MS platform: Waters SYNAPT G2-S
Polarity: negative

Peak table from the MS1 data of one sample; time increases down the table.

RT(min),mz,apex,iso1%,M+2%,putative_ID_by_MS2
0.63,384.935,4.0e4,-,-,
0.77,351.057,1.2e4,-,-,
0.77,260.874,7.0e3,-,-,
0.77,101.024,3.0e3,-,-,
0.77,154.919,2.4e3,-,-,
0.85,191.020,7.5e5,5,1,Citric acid; C6H8O7 [M-H]-
0.85,111.009,3.6e5,4,-,
0.85,167.021,1.7e5,-,-,
0.85,129.019,4.4e4,6,-,
0.85,254.982,1.5e4,-,-,
0.85,147.030,9.2e3,-,-,
0.85,128.035,6.7e3,-,-,
0.85,175.025,4.9e3,-,-,
0.85,152.986,3.8e3,-,-,
0.85,115.004,1.7e3,-,-,
0.91,216.909,4.5e4,-,-,
0.91,209.057,8.7e3,-,-,
0.91,358.841,4.3e3,-,-,
0.91,194.928,4.1e3,-,-,
0.91,218.905,3.7e3,-,-,
0.91,478.791,2.2e3,-,-,
0.99,405.028,2.3e4,10,4,
0.99,310.969,2.1e4,7,5,
0.99,332.951,1.3e4,-,-,
0.99,427.010,7.1e3,-,-,
0.99,435.957,4.3e3,-,-,
0.99,524.978,3.9e3,-,-,
0.99,452.901,2.8e3,-,-,
0.99,363.879,2.6e3,-,-,
0.99,550.869,2.3e3,-,-,
0.99,442.982,2.3e3,-,-,
0.99,190.983,1.8e3,-,-,
1.05,347.946,3.9e3,-,-,
1.05,442.005,3.3e3,-,-,
1.05,448.993,2.9e3,-,-,
1.11,227.997,7.3e4,10,4,C8H6NO5S-
1.11,148.040,4.4e3,-,-,
1.11,220.976,2.7e3,-,-,
1.11,248.969,1.7e3,-,-,
1.19,222.992,4.5e4,-,-,
1.19,218.997,3.9e4,8,-,C7H7O6S-
1.19,285.062,1.7e4,-,-,
1.19,189.041,9.9e3,-,-,
1.19,176.981,7.2e3,-,-,
1.19,365.135,5.8e3,23,-,
1.19,240.051,4.4e3,-,-,
1.19,342.044,4.0e3,-,-,
1.19,296.930,2.1e3,-,-,
1.19,359.099,2.0e3,-,-,
1.19,180.067,1.7e3,-,-,
1.24,260.024,5.3e4,-,-,C9H10NO6S-
1.24,282.006,1.6e4,12,-,
1.24,117.019,5.0e3,-,-,
1.24,301.056,4.7e3,-,-,
1.24,214.018,4.3e3,-,-,
1.24,279.072,3.3e3,-,-,
1.24,329.088,1.7e3,-,-,
1.32,197.068,7.2e3,-,-,
1.32,147.030,5.1e3,-,-,
1.32,225.063,4.9e3,-,-,
1.32,263.023,4.9e3,-,-,
1.32,168.030,4.1e3,-,-,
1.32,234.002,4.0e3,-,-,
1.32,192.981,4.0e3,-,-,
1.32,147.066,4.0e3,-,-,
1.32,191.002,3.8e3,-,-,
1.38,188.986,2.5e4,7,4,
1.38,258.044,9.7e3,-,-,
1.38,343.067,7.7e3,18,-,
1.38,232.976,5.2e3,-,-,
1.38,328.045,3.8e3,-,-,
1.38,216.034,3.4e3,-,-,
1.38,131.035,2.0e3,-,-,
1.38,149.046,1.7e3,-,-,
1.46,324.072,3.0e4,13,-,
1.46,188.002,2.3e4,6,5,C6H6NO4S-
1.46,232.028,1.7e4,11,-,C8H10NO5S-
1.46,197.045,1.6e4,-,-,
1.46,137.025,5.5e3,-,-,
1.46,365.049,3.7e3,26,-,
1.46,146.025,3.2e3,-,-,
1.46,167.035,2.9e3,-,-,
1.46,198.041,2.6e3,-,-,
1.46,202.018,2.6e3,-,-,
1.46,161.045,2.5e3,-,-,
1.46,392.060,2.5e3,-,-,
1.46,108.045,2.0e3,-,-,
1.46,444.023,1.9e3,-,-,
1.46,259.083,1.9e3,-,-,
1.46,152.072,1.8e3,-,-,
1.46,267.074,1.6e3,-,-,
1.52,180.053,1.4e4,-,-,
1.52,138.056,1.3e4,-,-,
1.52,204.981,1.1e4,-,-,
1.52,142.051,5.1e3,-,-,
1.52,135.031,1.6e3,-,-,
1.58,319.067,2.9e4,-,-,
1.58,230.049,7.6e3,-,-,
1.58,215.104,7.1e3,-,-,
1.58,341.048,3.8e3,-,-,
1.58,209.068,2.1e3,-,-,
1.58,277.082,2.0e3,-,-,
1.66,181.037,1.5e5,-,-,
1.66,383.119,1.8e4,17,-,
1.66,191.056,8.6e3,-,-,
1.66,138.031,7.3e3,-,-,
1.66,219.077,4.3e3,-,-,
1.66,317.052,3.9e3,-,-,
1.66,198.076,2.0e3,-,-,
1.66,339.033,1.8e3,-,-,
1.72,310.115,5.9e3,-,-,
1.72,423.023,3.6e3,-,-,
1.72,141.019,2.9e3,-,-,
1.72,246.044,2.6e3,-,-,
1.72,205.035,2.2e3,-,-,
1.72,129.019,1.9e3,-,-,
1.72,299.034,1.9e3,-,-,
1.72,400.088,1.6e3,-,-,
1.80,165.042,1.9e5,-,-,
1.80,274.003,1.9e5,9,-,4-Hydroxyhippuric acid sulfate; C9H9NO7S [M-H]-
1.80,295.985,2.4e4,12,-,C9H7NNaO7S-
1.80,365.018,1.7e4,-,-,
1.80,161.045,6.0e3,-,-,
1.80,162.022,5.3e3,-,-,
1.80,241.976,4.6e3,-,-,
1.80,371.084,4.2e3,-,-,
1.80,158.082,3.2e3,-,-,
1.80,287.078,3.1e3,-,-,
1.86,232.976,5.1e4,8,-,C7H5O7S-
1.86,301.056,1.7e4,-,-,
1.86,220.976,1.7e4,-,-,
1.86,137.024,1.3e4,-,-,
1.86,153.019,1.3e4,-,-,
1.86,329.087,1.1e4,-,-,
1.86,298.002,6.2e3,-,-,
1.86,131.035,5.3e3,-,-,
1.86,365.049,4.4e3,-,-,
1.86,354.082,2.9e3,-,-,
1.86,379.065,2.9e3,-,-,
1.86,333.081,2.2e3,-,-,
1.86,389.108,2.1e3,-,-,
1.86,203.973,1.9e3,-,-,
1.86,351.037,1.8e3,-,-,
1.86,166.050,1.6e3,-,-,
1.94,195.052,3.9e5,-,-,C7H7N4O3-
1.94,227.997,2.2e5,8,-,
1.94,246.992,1.5e5,7,-,C8H7O7S-
1.94,218.997,8.1e4,8,5,C7H7O6S-
1.94,343.067,4.8e4,-,-,
1.94,167.035,3.8e4,-,-,
1.94,278.070,2.7e4,-,-,
1.94,303.072,2.3e4,-,-,
1.94,148.040,2.2e4,-,-,
1.94,357.082,1.8e4,22,-,
1.94,249.007,1.0e4,-,-,
1.94,387.092,6.4e3,-,-,
1.94,246.008,3.2e3,-,-,
1.94,124.016,3.0e3,-,-,
1.94,373.076,2.9e3,-,-,
1.94,313.092,2.7e3,-,-,
1.94,258.008,2.6e3,-,-,
1.94,335.044,2.3e3,-,-,
1.94,391.124,2.1e3,-,-,
1.94,331.103,2.0e3,-,-,
1.94,316.013,1.7e3,-,-,
1.94,309.109,1.6e3,-,-,
2.00,194.046,7.4e5,-,-,
2.00,150.056,2.2e5,-,-,
2.00,233.012,1.1e5,8,-,C8H9O6S-
2.00,230.997,7.0e4,-,-,
2.00,175.025,2.3e4,7,-,
2.00,113.024,2.2e4,6,-,
2.00,363.165,1.9e4,-,-,
2.00,267.098,1.1e4,-,-,
2.00,529.119,1.0e4,-,-,
2.00,291.018,9.9e3,-,-,
2.00,153.056,9.5e3,-,-,
2.00,332.045,7.9e3,-,-,
2.00,315.071,7.1e3,-,-,
2.00,343.103,6.9e3,-,-,
2.00,385.077,5.9e3,-,-,
2.00,413.108,5.7e3,-,-,
2.00,212.002,4.0e3,-,-,
2.00,277.038,3.8e3,-,-,
2.00,179.058,3.3e3,-,-,
2.00,367.066,2.8e3,-,-,
2.00,429.103,2.8e3,-,-,
2.00,387.130,2.7e3,-,-,
2.00,565.116,2.6e3,-,-,
2.00,145.051,2.2e3,-,-,
2.00,403.123,2.2e3,-,-,
2.00,345.082,2.0e3,-,-,
2.00,373.114,2.0e3,-,-,
2.00,317.088,2.0e3,-,-,
2.00,375.094,1.8e3,-,-,
2.00,443.118,1.8e3,-,-,
2.00,417.103,1.5e3,-,-,
2.06,330.028,5.2e5,-,-,C12H12NO8S-
2.06,204.981,3.9e5,-,-,
2.06,375.129,6.1e4,-,-,
2.06,361.150,5.6e4,16,-,
2.06,125.024,4.0e4,-,-,
2.06,250.072,4.0e4,-,-,
2.06,543.134,1.9e4,27,-,
2.06,151.040,1.9e4,-,-,
2.06,247.028,1.5e4,-,-,
2.06,324.072,1.4e4,-,-,
2.06,415.160,1.3e4,-,-,
2.06,305.033,1.2e4,-,-,
2.06,288.055,8.1e3,-,-,
2.06,355.066,7.8e3,-,-,
2.06,433.044,7.6e3,-,-,
2.06,326.088,7.6e3,-,-,
2.06,399.093,7.1e3,-,-,
2.06,341.087,6.9e3,-,-,
2.06,209.045,6.5e3,-,-,
2.06,227.103,5.2e3,-,-,
2.06,395.028,4.3e3,-,-,
2.06,292.086,4.0e3,-,-,
2.06,385.114,3.9e3,-,-,
2.06,397.112,3.5e3,-,-,
2.06,217.018,3.2e3,-,-,
2.06,401.146,3.1e3,-,-,
2.06,419.191,2.9e3,-,-,
2.06,379.160,2.5e3,-,-,
2.06,189.077,2.1e3,-,-,
2.06,417.139,1.8e3,-,-,
2.06,398.109,1.6e3,-,-,
2.14,188.986,1.4e6,-,-,C6H5O5S-
2.14,261.007,2.7e5,9,4,
2.14,273.007,2.4e5,-,-,C10H9O7S-
2.14,109.029,1.9e5,-,-,
2.14,300.018,8.1e4,-,-,
2.14,121.029,6.6e4,-,-,
2.14,193.051,5.3e4,-,-,
2.14,181.050,3.0e4,-,-,
2.14,211.061,2.6e4,-,-,
2.14,317.033,1.9e4,-,-,
2.14,230.013,1.8e4,-,-,
2.14,303.018,1.4e4,-,-,
2.14,393.080,1.2e4,-,-,
2.14,282.989,1.1e4,-,-,
2.14,134.037,1.1e4,-,-,
2.14,137.060,8.2e3,-,-,
2.14,149.061,8.1e3,-,-,
2.14,178.027,5.5e3,-,-,
2.14,339.072,4.9e3,-,-,
2.14,304.086,4.2e3,-,-,
2.14,333.028,4.1e3,-,-,
2.14,133.029,4.0e3,-,-,
2.14,119.050,3.9e3,-,-,
2.14,417.175,3.2e3,-,-,
2.14,338.088,2.8e3,-,-,
2.14,428.120,2.3e3,-,-,
2.14,403.161,2.1e3,-,-,
2.20,258.992,7.7e4,9,-,
2.20,179.035,2.1e4,-,-,
2.20,135.045,1.4e4,-,-,
2.28,203.002,4.4e5,-,-,C7H7O5S-
2.28,245.013,4.0e5,-,-,
2.28,371.098,1.1e5,15,-,
2.28,269.067,8.0e4,-,-,
2.28,369.083,6.3e4,-,-,
2.28,123.045,2.3e4,-,-,
2.28,377.144,1.4e4,-,-,
2.28,165.056,1.2e4,-,-,
2.28,242.997,1.2e4,-,-,
2.28,308.078,1.2e4,17,-,
2.28,252.088,9.8e3,-,-,
2.28,401.108,4.8e3,-,-,
2.28,391.065,4.7e3,-,-,
2.28,399.130,4.5e3,-,-,
2.28,255.088,4.3e3,-,-,
2.28,163.040,3.4e3,-,-,
2.34,212.004,6.9e6,-,-,C8H6NO4S-
2.34,275.023,2.2e5,9,-,C10H11O7S-
2.34,215.002,4.4e4,-,-,
2.34,218.997,1.3e4,-,-,
2.42,263.104,4.9e5,-,-,Phenylacetylglutamine; C13H16N2O4 [M-H]-
2.42,179.054,1.5e5,-,-,
2.42,145.062,1.2e5,-,-,
2.42,250.072,1.0e5,-,-,C12H12NO5-
2.42,401.181,3.8e4,18,-,
2.42,233.013,3.3e4,-,-,
2.42,289.038,2.5e4,-,-,
2.42,413.043,1.3e4,-,-,
2.42,359.135,1.1e4,20,-,
2.42,217.108,4.8e3,-,-,
2.42,160.040,4.8e3,-,-,
2.42,357.118,4.1e3,-,-,
2.42,361.114,3.9e3,-,-,
2.42,238.072,3.3e3,-,-,
2.42,383.098,3.3e3,-,-,
2.42,383.046,2.7e3,-,-,
2.42,355.103,2.7e3,-,-,
2.42,443.191,1.9e3,-,-,
2.42,341.033,1.7e3,-,-,
2.42,299.023,1.6e3,-,-,
2.48,399.166,5.5e4,19,-,
2.48,241.119,4.2e4,-,-,
2.48,287.023,3.5e4,-,-,
2.48,367.103,3.5e4,-,-,
2.48,371.134,1.5e4,-,-,
2.48,195.066,1.2e4,-,-,
2.48,246.992,6.7e3,-,-,
2.48,225.077,5.8e3,-,-,
2.48,335.135,4.9e3,-,-,
2.48,167.035,4.1e3,-,-,
2.48,171.066,3.3e3,-,-,
2.48,415.124,2.7e3,-,-,
2.54,347.171,1.8e4,-,-,
2.54,393.049,1.1e4,-,-,
2.54,259.119,8.1e3,-,-,
2.54,131.036,5.3e3,-,-,
2.54,281.101,1.9e3,-,-,
2.54,285.134,1.8e3,-,-,
2.54,439.125,1.7e3,-,-,
2.54,320.116,1.7e3,-,-,
2.63,259.028,1.7e4,-,-,
2.63,193.035,1.7e4,-,-,
2.63,257.013,1.3e4,-,-,
2.63,215.093,8.0e3,-,-,
2.63,130.087,5.7e3,-,-,
2.63,343.140,5.3e3,-,-,
2.63,177.056,4.7e3,-,-,
2.63,190.051,3.8e3,-,-,
2.63,194.046,3.7e3,-,-,
2.63,237.075,2.3e3,-,-,
2.63,441.139,2.2e3,-,-,
2.63,372.070,2.1e3,-,-,
2.63,523.212,1.9e3,-,-,
2.68,201.113,3.3e4,-,-,C10H17O4-
2.68,345.156,3.3e4,-,-,
2.68,172.098,8.8e3,-,-,
2.68,225.113,4.8e3,-,-,
2.68,465.197,4.6e3,-,-,
2.68,347.134,4.1e3,-,-,
2.68,369.118,3.2e3,-,-,
2.68,285.007,2.9e3,-,-,
2.68,413.143,2.6e3,-,-,
2.68,307.139,1.9e3,-,-,
2.68,469.135,1.8e3,-,-,
2.77,408.043,2.1e6,-,-,
2.77,203.002,9.2e4,-,-,C7H7O5S-
2.77,350.088,3.2e4,14,-,
2.77,123.045,1.0e4,-,-,
2.77,415.160,6.7e3,-,-,
2.77,271.028,4.2e3,-,-,
2.77,239.091,2.8e3,-,-,
2.77,349.150,2.3e3,-,-,
2.77,155.108,1.8e3,-,-,
2.83,427.197,3.8e4,21,-,
2.83,243.124,8.2e3,-,-,
2.91,187.007,4.5e6,-,-,C7H7O4S-
2.91,107.050,2.9e5,-,-,
2.91,173.082,8.7e3,-,-,
2.91,527.249,5.0e3,38,-,
2.91,266.104,2.3e3,-,-,
2.97,495.223,2.9e5,-,-,
2.97,195.066,5.2e4,-,-,C10H11O4-
2.97,273.007,3.7e4,-,-,C10H9O7S-
2.97,363.075,1.6e4,-,-,
2.97,194.046,1.4e4,-,-,
2.97,193.050,1.1e4,-,-,
2.97,217.017,7.3e3,-,-,
2.97,557.259,6.2e3,-,-,
2.97,263.053,3.6e3,-,-,
3.02,203.002,9.1e4,-,-,
3.02,373.114,1.7e4,15,-,
3.02,123.045,1.3e4,-,-,
3.02,395.095,8.4e3,-,-,
3.02,227.129,2.8e3,-,-,
3.11,375.129,2.9e4,20,-,
3.11,401.143,1.8e4,-,-,
3.11,165.056,1.3e4,-,-,
3.11,397.111,9.8e3,18,-,
3.11,255.135,9.3e3,-,-,
3.11,447.222,4.6e3,35,-,
3.11,145.062,4.3e3,-,-,
3.11,237.075,3.7e3,-,-,
3.11,171.103,3.6e3,-,-,
3.11,383.132,3.6e3,-,-,
3.11,429.212,3.1e3,-,-,
3.11,287.150,2.7e3,-,-,
3.11,347.171,2.6e3,-,-,
3.11,343.139,2.5e3,-,-,
3.11,429.138,1.9e3,-,-,
3.16,185.082,5.1e4,-,-,
3.16,207.064,2.5e4,-,-,C9H12NaO4-
3.16,283.028,2.1e4,12,-,
3.16,199.097,3.3e3,-,-,
3.16,203.071,3.2e3,-,-,
3.16,147.045,2.3e3,-,-,
3.24,259.028,8.6e3,-,-,
3.24,267.135,7.9e3,-,-,
3.24,439.160,7.7e3,27,8,
3.24,206.082,7.7e3,-,-,
3.24,239.090,5.2e3,-,-,
3.24,243.124,5.0e3,-,-,
3.24,421.171,4.2e3,-,-,
